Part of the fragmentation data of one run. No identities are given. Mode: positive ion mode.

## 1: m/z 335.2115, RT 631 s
95.0848/100;93.0701/23;159.1170/22;145.1003/20;223.1322/19;161.1005/18;299.2035/17;131.0838/17;105.0698/16;133.1001/16;107.0871/16;209.1145/14;67.0531/14;135.0825/14;187.1076/13;201.1254/13;147.1117/12;197.1334/12;96.0889/12;119.0858/12;81.0681/12;163.1115/12;173.1294/11;135.1167/11;175.1139/11;281.1875/11;109.0618/11;183.1157/10

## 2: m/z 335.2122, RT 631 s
95.0853/100;135.0809/16;159.1167/13;131.0854/13;135.1181/13;81.0695/13;145.1027/13;105.0696/13;299.1956/12;281.1905/12;197.1305/11;133.1009/11;119.0850/11;175.1095/10;147.1151/10;107.0850/10;93.0705/9;161.0995/9;317.2104/9;201.1260/9;257.1882/9;157.1021/9;121.1043/8;183.1118/8;163.1116/8;173.1316/8;187.1086/8;223.1386/8

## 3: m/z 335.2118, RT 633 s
95.0855/100;135.0796/17;159.1153/17;93.0696/16;145.0991/15;107.0851/14;161.0945/13;81.0697/12;133.0993/12;197.1333/12;299.2049/11;131.0857/11;119.0861/11;135.1170/10;281.1897/10;201.1270/10;183.1184/9;173.1304/9;163.1120/9;223.1355/9;177.1252/8;105.0691/8;121.0989/8;257.1887/8;317.2128/7;151.1098/7;109.0641/7;239.1793/7

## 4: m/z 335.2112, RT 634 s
95.0855/100;159.1186/20;145.0999/20;135.0799/19;107.0843/17;161.0960/15;131.0853/14;81.0692/14;93.0699/14;197.1307/13;119.0849/13;257.1851/12;201.1256/12;175.1146/11;105.0714/11;223.1348/11;133.1002/10;185.1329/10;109.0998/10;173.1313/9;317.2163/9;163.1132/9;121.1013/9;97.0652/8;177.1268/8;96.0879/8;109.0659/8;157.1035/8

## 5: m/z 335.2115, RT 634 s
95.0862/100;135.0833/18;93.0699/16;175.1097/15;159.1145/14;81.0690/13;223.1316/13;197.1273/12;133.1008/12;299.2043/12;105.0684/10;119.0864/10;163.1120/10;145.1026/10;201.1284/10;107.0838/9;183.1171/9;199.1468/9;67.0548/9;173.1331/9;131.0892/9;135.1152/8;239.1745/8;161.0955/8;109.1022/7;157.1021/7;121.0998/7;147.1154/7

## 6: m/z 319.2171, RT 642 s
145.0989/100;159.1170/91;273.2226/72;105.0693/69;199.1469/61;119.0861/57;131.0850/48;173.1324/39;185.1306/39;301.2192/36;255.2107/35;95.0846/34;81.0701/33;274.2204/30;161.1320/29;133.0999/27;121.1015/25;143.0869/25;157.1040/24;160.1199/20;147.1166/18;171.1180/18;203.1443/18;201.1230/17;217.1605/16;97.1033/15;107.0880/15;201.1533/15

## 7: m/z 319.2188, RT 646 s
159.1164/100;145.1021/74;119.0841/44;301.2120/40;95.0848/40;105.0707/39;255.2115/34;273.2188/32;161.1300/32;81.0701/30;199.1515/27;93.0710/26;185.1297/26;131.0867/22;274.2238/21;147.1174/20;283.2067/18;121.1009/17;171.1119/17;107.0850/17;187.1458/16;67.0521/15;213.1683/15;209.1367/15;160.1176/14;173.1311/14;217.1728/14;135.1161/13

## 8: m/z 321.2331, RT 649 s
95.0851/100;81.0691/29;109.1013/26;107.0852/22;85.0643/21;93.0690/20;131.0827/19;173.1357/18;135.0775/17;175.1116/17;121.1006/16;119.0865/16;133.1014/14;199.1451/14;147.1157/14;105.0680/13;145.0986/13;159.1270/13;209.1521/12;79.0542/11;97.0621/11;149.0906/10;161.0928/10;197.1322/10;303.2300/10;143.0872/9;169.1031/9;177.1226/9

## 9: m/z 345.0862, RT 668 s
330.0767/100;312.0641/37;331.0718/18;284.0729/15;313.1122/8;314.0880/7

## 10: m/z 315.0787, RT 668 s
300.0681/100;301.0643/32;165.1353/18;285.0677/18;254.0694/16

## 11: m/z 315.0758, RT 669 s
300.0673/100;301.0587/49;105.0707/17;133.0634/16;175.1125/16;272.0647/15;155.0818/13

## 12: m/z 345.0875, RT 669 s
330.0736/100;312.0599/45;284.0755/31;331.0779/19;313.0620/10;285.0725/7;315.0444/7;332.0786/6;148.0498/6;218.8433/6;330.1579/5;296.0665/5;313.1055/4;314.0663/4

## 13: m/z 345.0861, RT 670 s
330.0738/100;312.0650/47;284.0648/29;331.0768/25;313.0668/18;314.0805/12;312.1428/11;207.1072/7;332.0988/7

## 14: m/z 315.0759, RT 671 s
300.0642/100;300.1265/19;301.0628/14;161.0975/13;168.0030/11;159.1115/11;213.1657/10;133.0808/10;147.1160/9;272.0633/9;302.0737/8;105.0679/8;168.0378/8

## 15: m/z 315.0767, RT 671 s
300.0604/100;301.0654/22;133.0630/14;272.0850/13;168.0057/12;159.1207/11;119.0854/9;147.1154/9

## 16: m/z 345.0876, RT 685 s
312.0626/100;330.0753/73;329.0702/39;287.0591/35;311.0451/32;295.0503/30;315.0563/24;313.0606/23;269.0423/21;284.0694/20;315.0983/19;244.0367/17;288.1011/16

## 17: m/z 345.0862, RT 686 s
330.0726/100;312.0638/87;329.0637/85;287.0530/59;311.0548/46;315.0500/32;284.0648/26;331.0678/20;295.0600/20;313.0700/16;269.0422/12;296.0444/10;297.0810/10;285.0676/10;183.0334/10;270.0421/9;260.1042/9;288.0758/9;272.0819/8

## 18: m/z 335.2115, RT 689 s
95.0854/100;197.1313/35;107.0842/34;131.0855/33;81.0699/30;135.0805/28;145.0993/28;159.1171/27;175.1138/25;201.1285/24;161.0966/23;109.1014/23;93.0700/23;185.1305/20;173.1310/20;135.1160/20;163.1139/19;187.1078/19;223.1369/19;119.0872/18;121.1005/18;123.0785/17;203.1426/17;157.0995/17;183.1119/17;281.1851/17;189.1273/16;105.0730/16

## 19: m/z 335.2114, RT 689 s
95.0850/100;135.1158/26;93.0690/24;131.0855/21;161.0952/20;159.1187/20;119.0848/19;145.1025/19;175.1087/18;147.1140/17;201.1235/17;107.0854/16;143.0847/16;105.0676/15;163.1084/15;185.1282/15;187.1420/14;133.1007/14;301.2141/14;299.2019/13;135.0806/13;173.1310/12;197.1297/12;67.0541/11;183.1177/11;177.1218/11;96.0894/11;203.1449/10

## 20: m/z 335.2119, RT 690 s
95.0854/100;93.0708/29;159.1170/28;145.1005/22;119.0857/21;107.0842/21;133.1021/21;175.1100/20;135.1160/19;131.0867/18;201.1260/18;299.2021/17;135.0806/16;197.1274/16;281.1855/15;121.1024/13;173.1297/13;81.0686/13;211.1484/13;183.1155/12;185.1299/12;253.1953/12;161.1295/12;147.1133/12;203.1472/11;317.2118/11;161.0984/11;105.0692/11

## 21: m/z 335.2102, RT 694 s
95.0861/100;159.1165/43;147.1153/32;131.0865/32;119.0855/30;163.1107/29;133.1014/28;299.1984/26;135.1116/26;145.1010/25;175.1097/23;271.2042/23;105.0698/22;201.1257/21;135.0807/21;121.1012/20;93.0706/19;197.1281/19;107.0858/18;253.1924/18;257.1862/16;81.0696/16;143.0835/16;239.1749/16;203.1404/15;275.2013/14;177.1255/13;109.1008/12

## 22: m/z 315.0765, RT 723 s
300.0636/100;301.0672/14;168.0025/5;298.0749/1

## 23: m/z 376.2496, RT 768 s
302.1829/100;293.1886/79;292.1968/75;294.1928/32;107.0831/25

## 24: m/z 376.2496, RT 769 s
302.1862/100;292.1995/65;293.1866/59;209.1298/50;294.1874/31;303.1884/29;210.1372/17;358.2456/16;275.1846/11;359.2483/11;126.0602/11;276.1593/10;134.0627/10;208.1423/8;218.1340/8;159.1368/8

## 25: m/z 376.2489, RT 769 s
302.1856/100;292.2013/61;293.1906/50;209.1294/38;303.1868/15;358.2478/12;294.1925/12;218.1239/11;275.1743/11;359.2527/7;210.1292/6;343.2251/5;126.0694/5;208.1443/4;320.1787/4;348.2856/4;344.2478/4;358.3947/4

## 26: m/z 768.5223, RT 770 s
376.2586/100;393.2857/59;394.2820/23;377.2624/20;394.3625/6;378.2693/4;589.4109/3

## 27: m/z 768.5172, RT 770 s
376.2580/100;393.2826/77;377.2588/31;394.2799/25;395.2831/3;378.2672/3;396.2864/3;265.0392/3;610.8677/3;376.1074/2

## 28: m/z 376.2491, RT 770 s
302.1859/100;293.1886/82;292.2011/80;209.1280/48;303.1895/19;358.2527/18;275.1726/17;218.1260/13;294.1901/10;359.2633/6;208.1447/6;210.1370/6;304.1980/5

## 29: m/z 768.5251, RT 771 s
376.2595/100;393.2858/83;377.2641/24;394.2871/19;395.2827/5;393.4134/4;393.4679/3;378.2650/3

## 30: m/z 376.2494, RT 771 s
302.1862/100;293.1871/78;292.2021/72;209.1301/36;303.1918/19;358.2506/19;294.1933/16;275.1753/10;210.1245/8;126.0569/6;218.1385/5;219.1149/4;208.1458/4

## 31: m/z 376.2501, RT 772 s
302.1852/100;293.1906/65;292.2018/50;209.1275/45;303.1867/26;294.1868/15;275.1756/14;358.2478/14;210.1277/9;218.1304/7;125.0663/7;126.0521/6;208.1404/5;219.1219/5;359.2412/5;57.0684/4

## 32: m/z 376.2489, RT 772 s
302.1842/100;293.1878/76;292.1983/75;209.1306/30;303.1915/19;358.2534/17;275.1759/11;294.1907/10;218.1295/9;210.1230/8;219.1121/7;359.2499/6;208.1464/5;302.3131/5

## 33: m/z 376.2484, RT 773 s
302.1857/100;292.1994/75;293.1903/64;209.1276/32;303.1879/15;358.2514/14;294.1870/11;218.1289/10;275.1717/8;219.1119/8;210.1198/7;359.2538/6;208.1402/5;304.1954/4;276.1786/4

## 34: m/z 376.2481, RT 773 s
302.1838/100;293.1893/70;292.2004/70;209.1282/42;303.1873/15;275.1769/13;358.2497/13;294.1956/10;126.0555/8;219.1160/6;210.1268/6;218.1291/5;274.1933/5;304.1888/5;359.2429/4;208.1481/4

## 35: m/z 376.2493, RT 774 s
302.1852/100;292.2009/67;293.1907/65;209.1254/44;294.1921/20;303.1877/18;275.1721/17;358.2512/15;208.1423/8;210.1191/7;218.1227/6;126.0521/5;219.1097/5;359.2489/5;276.1798/4;209.1821/4

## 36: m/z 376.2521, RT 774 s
302.1869/100;292.1979/78;293.1861/65;209.1283/42;303.1900/24;358.2473/18;210.1287/16;275.1691/15;218.1252/12;294.1848/11;274.1889/8;359.2531/7;125.0694/7;208.1434/6;219.1274/6;343.2177/5;192.0957/5

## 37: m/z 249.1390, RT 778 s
95.0120/100;83.0492/27;147.0808/20;96.0196/11;91.0525/9;121.0983/8;93.0709/8;79.0532/7;151.0831/7;116.0770/5;148.0843/5;81.0678/5

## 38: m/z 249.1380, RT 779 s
95.0133/100;83.0485/36;147.0799/23;93.0686/11;96.0165/10;121.1017/6;119.0887/6;151.1030/5;91.0520/4;81.0338/4;125.0590/3

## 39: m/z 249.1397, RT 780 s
95.0125/100;83.0490/39;147.0781/29;119.0838/11;96.0158/9;129.0725/8;151.0764/6;91.0518/5;93.0705/5;218.9818/4;121.1003/4;105.0696/4;109.1009/4

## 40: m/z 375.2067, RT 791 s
95.0492/100;201.1270/44;293.1938/35;83.0479/34;302.1839/32;191.1391/30;315.1940/26;185.1066/22;67.0548/21;241.1996/19;173.1278/19;292.1955/18;297.2235/17;209.1215/17;315.2546/16;255.1836/15;269.1946/14;267.1776/14

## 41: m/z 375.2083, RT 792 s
95.0489/100;201.1258/89;83.0485/85;315.1986/67;67.0518/45;293.2009/45;302.1889/40;191.1398/39;292.2006/33;269.1864/33;294.1902/29;202.1294/22;84.0509/20;147.0826/19;165.1043/18;270.2374/18;219.1575/17;173.0840/17;173.1272/17;225.1254/17;303.1829/17;316.1876/16;209.1307/16;297.1781/15

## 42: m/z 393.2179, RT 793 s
376.2581/100;219.1372/30;133.1013/29;377.2585/27;191.1380/24;297.1682/24;201.1267/23;95.0492/22;175.1480/16;173.1318/14;209.1507/12;119.0850/10;83.0476/9;202.1307/9;192.1427/9;141.0570/8;315.1876/8;378.2623/8;113.0963/7;330.1624/6;220.1486/6;95.0853/6;97.0661/6;175.1144/6;287.1960/5;251.1559/5;252.1716/5;93.0845/5

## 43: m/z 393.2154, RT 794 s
376.2590/100;219.1357/64;201.1269/58;297.1693/50;191.1436/48;133.1018/39;95.0509/33;202.1307/28;209.1534/22;377.2652/21;119.0864/20;255.1573/20;175.1494/19;95.0815/14;173.1389/14;220.1414/14;233.1491/13;192.1498/13;203.1410/11;269.1871/11;378.2746/10;251.1726/10;163.1471/10;247.1265/9;141.0562/9;171.1306/9;109.0978/8;121.1003/8

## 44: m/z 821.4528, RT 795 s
375.2140/100;297.1726/54;393.2263/54;376.2239/27;357.2058/25;315.1844/22;309.1689/22;333.2064/20;113.0946/19;394.2283/17;201.1277/14;175.1472/11;309.2226/9;255.1655/9;316.1992/9;411.2348/8;305.2062/8;231.1364/7;245.1491/7;323.2015/6;298.1691/6;334.2133/6;287.1964/6;310.1715/6;281.1728/5;205.1577/5;219.1329/5;203.1418/5

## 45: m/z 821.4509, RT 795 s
375.2160/100;393.2259/36;297.1742/33;315.1938/20;309.1698/19;333.2047/18;113.0977/17;376.2242/13;357.2141/13;394.2291/10;175.1454/8;298.1794/8;201.1241/8;119.0883/5;231.1428/5;310.1711/5;255.1588/4;394.2950/4;323.1769/4;334.2079/4;269.1894/4;411.2355/4;316.1905/4;375.3138/3;248.1478/3;203.1411/3;171.1353/3;281.2051/3

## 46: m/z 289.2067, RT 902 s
159.1160/100;105.0687/29;81.0692/23;147.1156/23;119.0868/21;133.0980/20;145.0982/19;173.1343/17;107.0855/15;95.0848/15;215.1814/12;160.1202/12;131.0853/10;135.0779/9;91.0524/9;243.1665/9;109.1012/9;115.0772/7;93.0719/6;79.0555/6;187.1421/6;219.1408/6;146.1017/6;253.1926/6;233.1757/6;185.1296/5;67.0516/5;96.0866/5

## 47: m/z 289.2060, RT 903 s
159.1163/100;105.0691/57;81.0696/29;173.1313/29;119.0868/28;161.1313/28;215.1802/21;95.0848/20;133.1059/19;131.0847/16;147.1141/15;185.1418/14;93.0722/13;145.1011/13;121.1003/13;115.0743/12;187.1454/12;67.0548/12;243.1703/12;91.0525/11;109.1004/11;160.1220/10;107.0842/10;69.0700/9;233.1490/9;135.1157/9;125.0931/8;145.1565/8

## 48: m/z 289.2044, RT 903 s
159.1174/100;105.0700/43;173.1313/34;81.0710/28;131.0865/23;145.0993/23;95.0856/21;119.0869/17;107.0853/15;215.1711/15;133.1008/13;160.1194/12;187.1504/12;147.1182/11;91.0507/11;185.1341/11;67.0526/10;219.1353/10;93.0701/9;161.1310/9;143.0880/9;109.0978/9;243.1795/8;101.0636/7;106.0735/7;97.0643/6;120.0854/6;121.1024/6

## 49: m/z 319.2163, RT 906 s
135.0797/100;121.0644/52;136.0827/21;161.0961/17;119.0835/9;97.1002/8;95.0861/7;137.0859/6;175.1119/6;223.1446/6;142.0675/6;149.0992/5;191.1521/5

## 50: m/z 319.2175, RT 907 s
135.0819/100;121.0628/52;136.0833/11;149.0951/9;161.0946/9;107.0888/8;175.1120/7;150.0980/6;109.1031/5;91.0557/5;116.0759/5;115.0598/5;157.0919/5;283.2096/5;95.0850/4

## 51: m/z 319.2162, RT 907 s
135.0808/100;121.0639/60;161.0950/16;136.0838/13;95.0859/10;133.0995/7;185.1246/7;175.1154/7;147.0873/6;159.0965/5;147.1248/5;81.0674/5;119.1128/5;149.0911/5;202.1276/5

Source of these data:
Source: Eremophila rhegos
Mass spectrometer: micrOTOF-Q II
Phylogenetic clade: h10
Setting: eremean
Material: leaf extract
Project: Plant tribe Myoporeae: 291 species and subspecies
